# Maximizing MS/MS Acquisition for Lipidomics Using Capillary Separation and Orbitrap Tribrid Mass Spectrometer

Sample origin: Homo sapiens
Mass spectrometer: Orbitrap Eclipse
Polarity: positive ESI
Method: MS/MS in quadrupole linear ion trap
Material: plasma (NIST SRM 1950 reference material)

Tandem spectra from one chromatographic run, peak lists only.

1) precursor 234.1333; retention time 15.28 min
234.1360,100
173.0700,71
217.0670,70
155.0201,59
111.0940,41
57.0050,22
55.0010,18
101.0210,14
199.2510,12
128.9661,10
57.9990,9
99.0641,9
82.9540,9
121.9621,8
218.1570,8
121.0530,7
93.0520,7
164.0281,6
70.9741,6
117.0140,6
216.1411,6
146.9701,5
177.9530,5
188.1310,5
85.1160,4
104.9280,4
88.9521,4
201.9861,3

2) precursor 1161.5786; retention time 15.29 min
483.2340,100
542.3890,79
862.3260,32
483.5601,28
502.8911,21
484.4830,20
147.0040,18
86.0570,17
788.6590,16
770.5090,16
814.7920,15
521.2791,15
484.1180,14
777.4030,13
679.2310,13
875.8981,13
533.3041,13
869.4250,13
672.3270,13
226.1240,12
722.2281,12
916.7210,12
462.9691,12
445.0740,11
505.2760,11
599.2140,10
947.5250,10
547.1100,10

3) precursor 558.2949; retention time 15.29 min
119.0741,100
393.1840,14
133.0161,12
89.0340,6

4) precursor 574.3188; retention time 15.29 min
119.1380,100
133.0730,17
88.9921,14
291.1680,9
184.0311,9
421.2090,7
557.2530,7
271.1351,6
253.0531,6
247.1960,5
403.1230,5
72.9901,5
165.1190,5
120.9830,4
87.0310,4
70.9570,4
242.3070,3
463.2690,3

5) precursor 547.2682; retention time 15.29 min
133.1080,100
89.0461,91
184.0921,69
292.2430,61
119.1470,61
530.4691,50
404.2250,39
291.2580,34
165.0300,33
177.0791,28
248.2520,25
71.0630,25
121.0711,23
134.0771,23
403.2250,20
247.1871,19
209.0701,18
185.1080,16
90.0680,15
166.0531,15
336.2560,15
210.1600,12
178.1270,11
87.0591,11
122.0431,10
486.2250,8
86.1050,7
147.0710,7

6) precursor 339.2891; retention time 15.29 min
283.1130,100
321.3000,24
121.0890,17
56.9890,17
95.0860,16
255.0811,12
81.0081,12
69.0481,11
135.1230,10
71.0251,9
96.9871,8
303.2340,8
123.0481,8
311.2710,7
67.0120,6
111.0810,6
54.9010,6
137.1170,6
85.0530,6
279.1910,5
149.0621,5
101.0480,4
107.1041,4
227.1000,4
175.0780,4
297.1730,3
79.0530,3
147.0370,3

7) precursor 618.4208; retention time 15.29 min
183.9680,100
618.4210,62
291.2440,36
72.9201,31
133.0710,20
89.1050,18
247.2230,17
85.0580,16
242.2170,15
165.0110,13
70.9521,12
447.2420,11
117.0150,10
147.0851,7
176.9960,7
209.1630,6
205.0741,6
121.0540,6
104.1101,5
573.4340,5
335.0720,4
600.4631,4
148.9691,4
191.1111,4
87.0231,3
273.1920,3
123.0810,3

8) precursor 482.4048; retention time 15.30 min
184.0640,100
464.3810,16
299.2891,5

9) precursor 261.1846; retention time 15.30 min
56.9561,100
206.1690,94
57.9570,34
159.8810,23
99.0671,17
177.8831,16
112.9981,15
112.0900,13
220.1011,11
131.1420,10
217.1591,10
148.9870,10
205.0560,9
244.2881,8
95.1001,8
164.0541,8
177.0290,6
160.9701,6
149.9941,6
133.1071,6
147.0230,5
163.1560,5
138.9931,5
80.9420,5
132.0061,5
245.2161,5
170.1980,5
134.1431,4

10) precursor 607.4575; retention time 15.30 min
225.1130,100
239.1380,100
184.0790,74
130.1660,64
221.0751,60
117.1511,53
589.5090,44
174.9700,39
299.2010,35
590.1940,32
571.3440,31
148.9701,30
115.1360,29
86.0541,27
313.0721,26
279.1000,26
547.2580,25
87.0431,24
295.1991,24
74.0960,23
525.2200,21
101.0250,19
349.3201,17
563.3770,17
99.1011,17
589.1560,16
309.3010,14
232.9880,14

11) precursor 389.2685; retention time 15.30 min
103.0041,100
56.9200,56
156.9241,55
91.0330,48
123.1001,47
81.0801,45
202.1090,37
95.0321,35
129.0230,34
66.9881,32
105.0590,30
147.0580,29
102.1250,29
93.0830,27
299.0170,24
371.2340,23
79.0970,23
216.0101,22
133.0790,21
131.0060,20
69.0040,20
225.0390,19
149.0601,18
121.0700,18
223.0560,17
143.0230,17
175.1240,16
109.0560,15

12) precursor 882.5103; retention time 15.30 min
483.2151,100
184.1000,73
104.0831,64
542.3500,43
542.7020,35
135.1001,30
664.4730,24
782.5620,23
694.3550,22
622.1721,22
440.1210,22
755.7680,20
280.9030,19
535.0650,18
436.7001,18
86.0660,18
375.4261,18
626.4380,17
794.4260,17
284.2931,16
839.3120,15
439.3470,14
680.1691,13
271.0560,13
160.9980,13
146.8961,12
401.3920,12
796.0300,12

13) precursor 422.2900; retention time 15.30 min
113.1250,100
127.0930,43
148.9561,40
70.9980,35
56.9921,28
109.0380,12
133.1641,7
376.3630,6
404.0730,6
95.1311,6
202.0961,5
281.0991,5
81.0770,5
239.0140,4
121.0921,4
298.1150,4
88.9620,4
100.0541,4
363.2610,3
179.1301,3
236.2131,3

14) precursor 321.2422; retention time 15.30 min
267.1910,100
211.1640,36
305.1570,24
99.0530,17
56.9071,16
109.1461,12
95.0881,12
83.0080,11
123.0660,11
70.9860,10
149.1350,9
137.0880,8
69.0051,8
97.0750,8
119.0491,8
120.9960,8
85.0721,7
245.1670,7
266.8070,7
80.9901,6
107.0590,6
164.9720,6
110.9991,6
281.1230,5
133.1081,5
203.0000,5
287.2600,5
151.1940,5

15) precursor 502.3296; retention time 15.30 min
445.2670,100
104.0841,57
133.0941,14
89.1050,14
361.2141,13
487.3091,11
86.1011,10
360.2330,8
165.0370,7
293.2840,7
146.9660,7
134.1320,6
299.2451,6
166.0370,6
292.2990,6
71.0600,6
121.0510,5
290.2340,5
177.0921,4
90.1141,4
85.0470,3
291.3000,3
135.1451,3
122.0021,3

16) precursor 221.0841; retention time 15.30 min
149.0331,100
73.0280,20
93.0800,13
69.0161,11
56.9580,10
205.1340,8
95.0701,8
75.0040,8
209.1070,7
81.0550,7
97.0741,7
177.1050,7
139.0750,7
111.1180,7
135.1040,7
54.9641,6
106.9731,6
109.0090,6
153.1360,4
125.0110,4
123.0460,4
195.0510,4
167.0520,4
71.0810,4
163.0820,4
92.0451,3
180.9710,3
119.0990,3

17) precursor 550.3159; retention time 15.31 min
119.1121,100
239.0421,61
221.0950,39
225.0480,32
237.1420,26
299.0610,21
295.0781,21
369.1810,19
133.0750,17
149.0480,14
167.0370,11
135.1360,10
184.0871,6
355.1030,6
73.0600,5
309.2730,5
313.1041,5
235.2040,4
279.1740,4
226.9710,4
533.3480,4
91.0311,3
111.0640,3
129.0441,3

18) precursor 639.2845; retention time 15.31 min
583.2910,100
369.1461,54
313.1350,26
353.1080,11
180.9970,11
126.0670,8
82.9810,7
527.1201,7
283.0700,6
621.2150,6
323.0911,5
271.0770,4
331.2350,4

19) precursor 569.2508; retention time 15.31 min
510.3030,100
184.0271,93
104.0981,73
146.9061,58
435.1291,40
184.9910,26
509.3191,22
364.1940,22
105.1140,21
551.3470,18
86.1170,15
419.1070,14
386.2830,14
363.2350,10
516.4200,9
123.0891,6
181.1220,6
132.9890,6
242.2411,6
147.8900,5
95.1330,5
533.2870,5
202.1130,4
509.7360,4
87.0240,4
262.9860,4
495.2660,4
152.9630,4

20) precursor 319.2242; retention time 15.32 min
57.0000,100
301.2170,79
88.9871,75
71.0260,68
81.1150,59
85.0630,57
98.9970,52
121.0680,49
109.1450,45
95.0750,42
134.9671,40
119.1411,38
148.9530,33
97.0400,32
122.9970,31
132.9870,29
263.1210,28
111.0100,27
93.0660,27
207.2511,27
107.0500,27
83.0571,26
259.1981,25
150.8750,23
105.1060,23
291.1080,22
224.9821,21
219.2250,20

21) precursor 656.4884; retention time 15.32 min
242.2811,100
639.3691,63
119.1040,45
583.2181,24
369.1771,12
135.0280,9
415.2860,4
133.0630,4
353.1870,3
640.0610,3

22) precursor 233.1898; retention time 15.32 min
56.9940,100
177.0860,31
121.0730,25
215.1020,19
149.0750,17
217.0891,17
107.0580,16
69.0730,16
105.1170,16
80.9850,15
93.1230,14
109.1230,13
191.1910,13
158.9430,12
59.0311,11
135.1241,11
95.0211,10
133.0070,10
82.9631,10
173.1100,9
205.2260,8
163.0831,8
218.0520,8
67.0150,7
187.1530,7
96.9821,7
161.0100,7
131.0370,7

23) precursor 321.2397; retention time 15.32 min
56.9580,100
85.0301,87
71.0440,83
88.9980,60
151.0990,54
266.1380,49
287.2070,45
99.0350,34
304.3530,32
95.1151,32
54.9030,28
83.0291,27
193.0430,26
81.0400,25
92.9511,25
305.1430,24
303.9430,24
121.1031,22
199.1960,22
262.1920,21
69.0230,21
269.0300,19
107.0981,18
176.1071,17
243.2390,16
129.0011,16
66.9100,15
304.8090,15

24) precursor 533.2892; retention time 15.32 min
119.0540,100
237.1911,24
133.0730,13
239.0411,6
221.1090,6
225.0840,5
299.1040,4
184.0370,3

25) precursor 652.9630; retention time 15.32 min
553.0161,100
525.9430,75
468.9781,56
384.8840,47
510.8741,45
635.1810,44
584.8890,30
541.2581,26
597.2280,24
579.1061,22
399.2990,21
426.8371,21
511.2450,20
484.0201,17
441.6610,16
311.0450,16
384.4510,15
635.5610,15
96.9980,13
400.0100,12
355.0191,12
483.5790,12
485.1241,12
398.6951,11
450.1450,11
114.1510,10
242.0140,10
568.1980,10

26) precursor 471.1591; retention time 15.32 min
105.0910,100
393.1250,71
315.1990,15
453.1730,10
133.0130,10
399.1660,9
119.0360,9
88.9660,8
453.4911,7
197.0540,6
95.0771,6
415.0941,6
215.1290,6
358.9840,5
123.0221,5
225.0381,5
411.1160,5
234.1461,5
386.8780,5
387.2400,5
393.6500,4
57.0450,4
135.0510,4
267.1371,4
371.1701,4
300.9110,4
102.0911,4
357.2391,4

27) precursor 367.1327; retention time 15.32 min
197.9940,100
197.0690,96
101.0691,25
350.2800,7
58.9360,5
159.0220,4
56.9580,4
312.1130,4
69.0360,4
88.0881,3
85.0091,3

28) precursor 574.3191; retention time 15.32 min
119.1100,100
120.0830,40
133.0810,24
89.0621,17
72.9750,15
557.3370,10
404.2391,10
121.0320,9
71.0541,9
164.9581,8
184.2221,8
291.1840,7
134.1040,7
515.2610,7
209.2080,7
385.2770,6
254.9530,6
271.1680,6
191.0781,6
292.3140,6
403.0381,6
166.0480,5
87.0761,5
188.9160,5
497.2491,5
463.2640,5
130.9250,5
290.2841,5

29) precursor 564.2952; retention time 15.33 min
119.0480,100
133.0260,55
104.0680,38
279.1520,14
242.2360,11
413.3481,11
461.1110,11
129.0870,8
134.1440,6
504.2550,6
151.0280,5
183.9960,5
321.9810,5
546.3851,5
89.0570,5
61.9420,4
263.3000,4
529.2470,4
528.3430,4
81.0131,4
461.4550,4
177.0841,4
149.0221,4
123.0500,4
96.9790,4
267.9730,3
110.9780,3
243.0460,3

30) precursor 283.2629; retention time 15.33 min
142.0560,100
143.0670,99
88.0321,70
68.9830,29
89.0640,28
54.9480,26
57.0381,26
71.0050,19
95.0571,19
84.0620,17
83.0380,17
97.0591,15
123.0500,14
81.0680,10
266.2520,10
98.0960,10
111.0490,9
85.0130,9
57.9630,9
55.9730,8
109.1120,7
67.0500,7
70.0690,7
135.1770,7
110.0430,7
121.0881,6
85.9681,6
266.9680,6
